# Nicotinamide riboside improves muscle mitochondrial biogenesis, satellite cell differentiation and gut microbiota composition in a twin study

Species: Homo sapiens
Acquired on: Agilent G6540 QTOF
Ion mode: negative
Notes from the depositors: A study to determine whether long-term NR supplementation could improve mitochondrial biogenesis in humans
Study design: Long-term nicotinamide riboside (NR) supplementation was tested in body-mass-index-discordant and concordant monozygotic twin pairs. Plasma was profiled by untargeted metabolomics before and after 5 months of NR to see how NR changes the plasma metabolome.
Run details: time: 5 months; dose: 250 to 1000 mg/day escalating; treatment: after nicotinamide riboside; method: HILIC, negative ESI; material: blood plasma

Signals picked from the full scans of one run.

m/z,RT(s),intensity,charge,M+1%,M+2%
1472.734,280,9.6e2,-,-,-
1302.762,280,9.1e2,-,-,-
962.831,281,1.1e3,-,-,-
826.852,281,1.0e3,-,-,-
1404.744,281,9.6e2,-,-,-
894.840,281,1.3e3,-,-,-
1030.814,282,1.1e3,-,-,-
1098.802,282,9.6e2,-,-,-
326.996,282,1.0e3,-,-,-
280.983,285,1.1e3,-,-,-
400.998,285,9.3e2,-,-,-
558.994,286,9.5e2,-,-,-
264.994,286,9.4e2,-,-,-
318.987,287,1.2e3,-,-,-
418.991,287,9.2e2,-,-,-
522.996,287,1.1e3,-,-,-
382.996,287,1.1e3,-,-,-
456.991,287,1.1e3,-,-,-
404.998,287,1.1e3,-,-,-
594.993,287,9.9e2,-,-,-
250.995,287,9.2e2,-,-,-
268.987,288,1.3e3,-,-,-
358.995,288,1.3e3,-,-,-
392.987,288,1.0e3,-,-,-
264.991,288,9.7e2,-,-,-
356.994,288,1.1e3,-,-,-
578.872,288,1.0e3,-,-,-
346.996,288,9.2e2,-,-,-
646.859,288,9.1e2,-,-,-
512.999,288,8.8e2,-,-,-
540.994,289,1.0e3,-,-,-
400.990,289,9.5e2,-,-,-
580.996,289,9.4e2,-,-,-
218.988,290,1.2e3,-,-,-
528.999,290,9.3e2,-,-,-
366.991,290,9.0e2,-,-,-
392.992,290,1.1e3,-,-,-
390.996,290,9.1e2,-,-,-
424.988,290,8.9e2,-,-,-
456.998,291,1.0e3,-,-,-
556.994,291,9.8e2,-,-,-
440.999,292,1.4e3,-,-,-
502.997,292,1.1e3,-,-,-
384.992,292,1.0e3,-,-,-
694.999,292,9.6e2,-,-,-
546.997,292,9.0e2,-,-,-
484.997,292,8.8e2,-,-,-
517.001,292,1.1e3,-,-,-
426.988,292,9.7e2,-,-,-
510.882,292,9.2e2,-,-,-
264.994,293,1.3e3,-,-,-
492.994,293,1.1e3,-,-,-
388.991,293,1.0e3,-,-,-
344.986,293,1.3e3,-,-,-
324.992,293,1.0e3,-,-,-
469.000,293,9.9e2,-,-,-
722.994,294,9.8e2,-,-,-
490.997,294,9.3e2,-,-,-
180.987,295,1.1e3,-,-,-
396.991,295,1.0e3,-,-,-
518.994,295,9.9e2,-,-,-
438.992,296,1.2e3,-,-,-
468.991,296,1.1e3,-,-,-
530.995,296,9.9e2,-,-,-
510.996,296,9.2e2,-,-,-
490.990,296,1.2e3,-,-,-
474.995,296,9.7e2,-,-,-
624.995,296,8.8e2,-,-,-
600.988,297,9.8e2,-,-,-
314.990,298,1.0e3,-,-,-
442.993,298,1.1e3,-,-,-
370.994,298,8.8e2,-,-,-
418.995,299,1.0e3,-,-,-
537.000,299,9.2e2,-,-,-
288.995,299,1.0e3,-,-,-
280.983,299,1.0e3,-,-,-
699.000,299,9.5e2,-,-,-
587.000,299,9.0e2,-,-,-
436.993,299,8.9e2,-,-,-
470.993,300,1.3e3,-,-,-
581.004,300,1.0e3,-,-,-
432.998,300,9.2e2,-,-,-
373.000,300,8.8e2,-,-,-
444.976,301,1.2e3,-,-,-
390.999,301,1.1e3,-,-,-
505.000,301,1.1e3,-,-,-
146.083,301,1.1e3,-,-,-
555.001,301,1.1e3,-,-,-
485.000,301,1.0e3,-,-,-
306.997,301,1.0e3,-,-,-
532.997,301,9.9e2,-,-,-
637.004,301,9.8e2,-,-,-
340.996,301,9.7e2,-,-,-
552.996,301,9.5e2,-,-,-
154.974,301,8.8e2,-,-,-
584.997,301,8.8e2,-,-,-
506.995,301,8.8e2,-,-,-
342.988,301,1.2e3,-,-,-
599.002,301,1.2e3,-,-,-
592.997,301,1.2e3,-,-,-
256.986,301,1.2e3,-,-,-
336.995,301,1.2e3,-,-,-
454.999,301,1.2e3,-,-,-
544.987,301,1.1e3,-,-,-
468.994,301,1.1e3,-,-,-
508.992,301,1.0e3,-,-,-
605.000,301,9.7e2,-,-,-
354.996,301,9.4e2,-,-,-
679.000,301,9.4e2,-,-,-
226.997,301,9.2e2,-,-,-
622.996,301,9.2e2,-,-,-
511.001,301,9.1e2,-,-,-
116.072,301,8.8e2,-,-,-
440.993,302,1.3e3,-,-,-
466.997,302,1.1e3,-,-,-
487.001,302,1.1e3,-,-,-
430.986,302,1.0e3,-,-,-
426.995,302,1.0e3,-,-,-
422.998,302,1.0e3,-,-,-
456.991,302,9.8e2,-,-,-
474.988,302,9.7e2,-,-,-
434.998,302,9.1e2,-,-,-
524.995,302,9.1e2,-,-,-
717.002,302,9.0e2,-,-,-
643.000,302,9.0e2,-,-,-
582.997,303,1.0e3,-,-,-
298.995,303,9.7e2,-,-,-
569.007,303,9.2e2,-,-,-
508.998,303,9.2e2,-,-,-
667.011,303,9.0e2,-,-,-
635.001,303,8.9e2,-,-,-
452.924,303,1.2e3,-,-,-
526.986,303,9.0e2,-,-,-
356.997,304,1.4e3,-,-,-
655.000,304,1.2e3,-,-,-
334.994,304,1.0e3,-,-,-
382.999,304,9.6e2,-,-,-
617.006,304,9.1e2,-,-,-
520.910,304,9.0e2,-,-,-
262.994,304,1.3e3,-,-,-
591.003,304,8.9e2,-,-,-
460.999,306,1.0e3,-,-,-
530.998,306,9.3e2,-,-,-
390.995,309,1.0e3,-,-,-
536.998,309,9.5e2,-,-,-
478.999,309,8.9e2,-,-,-
619.000,309,9.7e2,-,-,-
388.999,309,9.4e2,-,-,-
550.998,310,1.3e3,-,-,-
506.990,310,1.0e3,-,-,-
344.989,310,1.0e3,-,-,-
341.001,310,9.9e2,-,-,-
240.993,310,9.9e2,-,-,-
474.994,310,9.0e2,-,-,-
500.994,310,1.2e3,-,-,-
368.991,310,1.1e3,-,-,-
564.998,310,1.0e3,-,-,-
412.992,310,8.9e2,-,-,-
102.956,311,1.3e3,-,-,-
228.992,311,9.4e2,-,-,-
538.994,312,9.4e2,-,-,-
462.994,312,9.3e2,-,-,-
672.995,312,8.9e2,-,-,-
324.992,312,1.3e3,-,-,-
408.993,312,1.2e3,-,-,-
400.990,312,1.1e3,-,-,-
602.995,312,9.9e2,-,-,-
540.994,312,9.8e2,-,-,-
460.994,312,9.5e2,-,-,-
434.993,312,9.0e2,-,-,-
470.993,312,9.0e2,-,-,-
428.997,312,8.8e2,-,-,-
392.991,313,1.0e3,-,-,-
566.992,313,9.1e2,-,-,-
392.984,314,1.0e3,-,-,-
498.996,314,1.0e3,-,-,-
516.994,314,9.5e2,-,-,-
354.989,314,1.3e3,-,-,-
598.995,314,1.2e3,-,-,-
561.000,314,9.8e2,-,-,-
681.001,314,9.5e2,-,-,-
465.000,314,9.4e2,-,-,-
466.999,314,9.2e2,-,-,-
402.996,314,8.8e2,-,-,-
248.054,315,1.3e3,-,-,-
669.001,315,1.3e3,-,-,-
418.993,315,1.2e3,-,-,-
528.997,315,1.1e3,-,-,-
300.994,315,1.1e3,-,-,-
454.993,315,1.1e3,-,-,-
731.003,315,1.1e3,-,-,-
416.994,315,1.0e3,-,-,-
474.985,315,1.0e3,-,-,-
486.994,315,1.0e3,-,-,-
432.995,315,9.5e2,-,-,-
291.000,315,9.1e2,-,-,-
578.999,315,9.1e2,-,-,-
320.998,315,9.0e2,-,-,-
298.994,315,9.0e2,-,-,-
286.990,315,8.9e2,-,-,-
268.989,315,1.4e3,-,-,-
438.996,315,1.1e3,-,-,-
592.999,315,1.0e3,-,-,-
694.967,315,1.0e3,-,-,-
118.993,315,1.0e3,-,-,-
224.995,315,1.0e3,-,-,-
306.994,315,1.0e3,-,-,-
388.994,315,9.8e2,-,-,-
613.001,315,9.6e2,-,-,-
569.002,315,9.5e2,-,-,-
278.989,315,9.1e2,-,-,-
729.002,315,9.0e2,-,-,-
414.999,315,8.9e2,-,-,-
134.865,315,8.8e2,-,-,-
336.991,316,1.2e3,-,-,-
562.997,316,1.2e3,-,-,-
306.999,316,1.1e3,-,-,-
168.990,316,1.1e3,-,-,-
435.001,316,1.1e3,-,-,-
470.995,316,1.1e3,-,-,-
448.998,316,1.1e3,-,-,-
420.998,316,1.0e3,-,-,-
594.985,316,1.0e3,-,-,-
430.987,316,9.2e2,-,-,-
761.003,316,9.1e2,-,-,-
673.001,316,9.1e2,-,-,-
424.991,316,9.0e2,-,-,-
601.003,316,8.9e2,-,-,-
687.002,316,8.8e2,-,-,-
440.997,317,1.3e3,-,-,-
625.006,317,1.1e3,-,-,-
534.999,317,1.1e3,-,-,-
380.993,317,1.1e3,-,-,-
583.006,317,9.9e2,-,-,-
404.998,317,9.9e2,-,-,-
296.998,317,9.4e2,-,-,-
659.001,317,9.2e2,-,-,-
433.001,317,9.0e2,-,-,-
218.989,317,1.3e3,-,-,-
338.997,317,1.3e3,-,-,-
482.996,317,1.1e3,-,-,-
192.991,317,1.1e3,-,-,-
176.998,317,9.8e2,-,-,-
737.003,317,9.1e2,-,-,-
503.001,317,9.0e2,-,-,-
376.992,318,1.3e3,-,-,-
490.998,318,1.3e3,-,-,-
356.995,318,1.3e3,-,-,-
456.990,318,1.0e3,-,-,-
594.993,318,9.8e2,-,-,-
330.988,318,9.4e2,-,-,-
742.997,318,9.0e2,-,-,-
242.989,318,1.3e3,-,-,-
543.000,318,1.2e3,-,-,-
418.990,318,1.1e3,-,-,-
485.003,318,1.1e3,-,-,-
314.990,318,1.0e3,-,-,-
312.994,318,9.8e2,-,-,-
208.984,318,9.1e2,-,-,-
663.002,318,9.0e2,-,-,-
346.997,318,8.9e2,-,-,-
368.991,319,1.1e3,-,-,-
597.002,319,1.1e3,-,-,-
242.052,319,1.1e3,-,-,-
254.990,319,1.0e3,-,-,-
526.998,319,1.0e3,-,-,-
600.996,319,9.8e2,-,-,-
334.990,319,9.8e2,-,-,-
362.990,319,9.6e2,-,-,-
398.994,319,9.0e2,-,-,-
715.000,319,8.8e2,-,-,-
280.985,320,1.2e3,-,-,-
520.996,320,1.1e3,-,-,-
274.994,320,1.1e3,-,-,-
512.999,320,1.0e3,-,-,-
794.981,320,1.0e3,-,-,-
430.995,320,8.9e2,-,-,-
745.000,320,8.9e2,-,-,-
505.002,320,1.3e3,-,-,-
71.014,320,1.2e3,-,-,-
318.991,320,1.2e3,-,-,-
341.002,320,1.1e3,-,-,-
406.991,320,1.1e3,-,-,-
518.996,320,1.1e3,-,-,-
588.993,320,1.1e3,-,-,-
384.995,320,1.1e3,-,-,-
290.994,320,9.9e2,-,-,-
700.999,320,9.4e2,-,-,-
650.999,320,9.4e2,-,-,-
833.009,320,9.1e2,-,-,-
298.996,320,9.0e2,-,-,-
318.985,321,1.4e3,-,-,-
105.019,321,1.3e3,-,-,-
382.994,321,1.3e3,-,-,-
130.993,321,1.2e3,-,-,-
304.990,321,1.0e3,-,-,-
615.001,321,9.9e2,-,-,-
634.996,321,9.6e2,-,-,-
131.035,321,9.4e2,-,-,-
688.999,321,9.2e2,-,-,-
647.003,321,1.0e3,-,-,-
107.035,321,9.3e2,-,-,-
416.992,321,9.2e2,-,-,-
442.990,322,1.1e3,-,-,-
465.000,322,1.1e3,-,-,-
316.994,322,9.8e2,-,-,-
474.996,322,8.9e2,-,-,-
719.005,322,8.9e2,-,-,-
113.989,323,1.4e3,-,-,-
388.991,323,1.2e3,-,-,-
342.982,323,1.2e3,-,-,-
322.995,323,1.2e3,-,-,-
386.989,323,1.1e3,-,-,-
552.995,323,1.1e3,-,-,-
476.994,323,1.0e3,-,-,-
396.993,323,1.0e3,-,-,-
580.998,323,9.9e2,-,-,-
665.001,323,9.1e2,-,-,-
478.998,323,8.9e2,-,-,-
94.995,323,1.2e3,-,-,-
451.002,323,1.1e3,-,-,-
370.998,323,1.1e3,-,-,-
533.000,323,1.1e3,-,-,-
590.993,323,1.0e3,-,-,-
676.994,323,9.2e2,-,-,-
286.992,324,1.3e3,-,-,-
388.998,324,1.2e3,-,-,-
59.014,324,1.2e3,-,-,-
334.996,324,1.0e3,-,-,-
548.999,324,1.0e3,-,-,-
546.998,324,9.8e2,-,-,-
180.988,325,1.4e3,-,-,-
426.990,325,1.2e3,-,-,-
332.998,325,1.2e3,-,-,-
579.001,325,1.1e3,-,-,-
292.984,325,1.1e3,-,-,-
432.995,325,1.1e3,-,-,-
302.991,325,1.0e3,-,-,-
348.993,325,1.0e3,-,-,-
623.000,325,8.9e2,-,-,-
522.999,325,1.3e3,-,-,-
376.990,325,1.2e3,-,-,-
490.994,325,1.2e3,-,-,-
343.000,325,1.0e3,-,-,-
307.086,325,1.0e3,-,-,-
517.001,325,9.9e2,-,-,-
508.992,325,9.7e2,-,-,-
414.998,325,9.5e2,-,-,-
350.995,326,1.4e3,-,-,-
422.999,326,1.2e3,-,-,-
733.001,326,1.0e3,-,-,-
342.991,326,9.2e2,-,-,-
492.995,326,8.9e2,-,-,-
408.992,326,1.4e3,-,-,-
400.995,326,1.4e3,-,-,-
458.991,326,1.3e3,-,-,-
537.005,326,1.0e3,-,-,-
252.991,326,9.8e2,-,-,-
499.003,326,9.2e2,-,-,-
649.009,326,9.1e2,-,-,-
258.998,327,1.4e3,-,-,-
61.988,327,1.3e3,-,-,-
336.993,327,1.2e3,-,-,-
694.997,327,1.1e3,-,-,-
644.984,327,9.3e2,-,-,-
316.997,327,9.1e2,-,-,-
452.996,328,1.3e3,-,-,-
736.999,328,1.1e3,-,-,-
306.996,328,1.0e3,-,-,-
494.978,328,9.7e2,-,-,-
268.986,328,1.4e3,-,-,-
314.993,328,1.0e3,-,-,-
480.995,328,9.9e2,-,-,-
467.000,328,9.1e2,-,-,-
506.991,328,8.9e2,-,-,-
544.998,328,8.9e2,-,-,-
518.995,329,1.0e3,-,-,-
539.001,329,8.9e2,-,-,-
823.009,329,8.8e2,-,-,-
1033.990,329,1.2e3,-,-,-
486.994,330,9.1e2,-,-,-
191.995,331,1.3e3,-,-,-
338.992,331,1.2e3,-,-,-
488.996,331,1.2e3,-,-,-
632.991,331,8.8e2,-,-,-
386.994,332,1.1e3,-,-,-
300.991,332,1.4e3,-,-,-
259.001,332,1.0e3,-,-,-
453.001,332,9.5e2,-,-,-
338.995,333,9.8e2,-,-,-
566.997,333,9.3e2,-,-,-
250.994,336,1.0e3,-,-,-
452.925,338,1.2e3,-,-,-
384.937,338,1.2e3,-,-,-
588.898,338,1.1e3,-,-,-
376.986,339,9.2e2,-,-,-
438.992,340,1.1e3,-,-,-
426.991,340,1.1e3,-,-,-
374.992,341,1.1e3,-,-,-
456.991,341,9.7e2,-,-,-
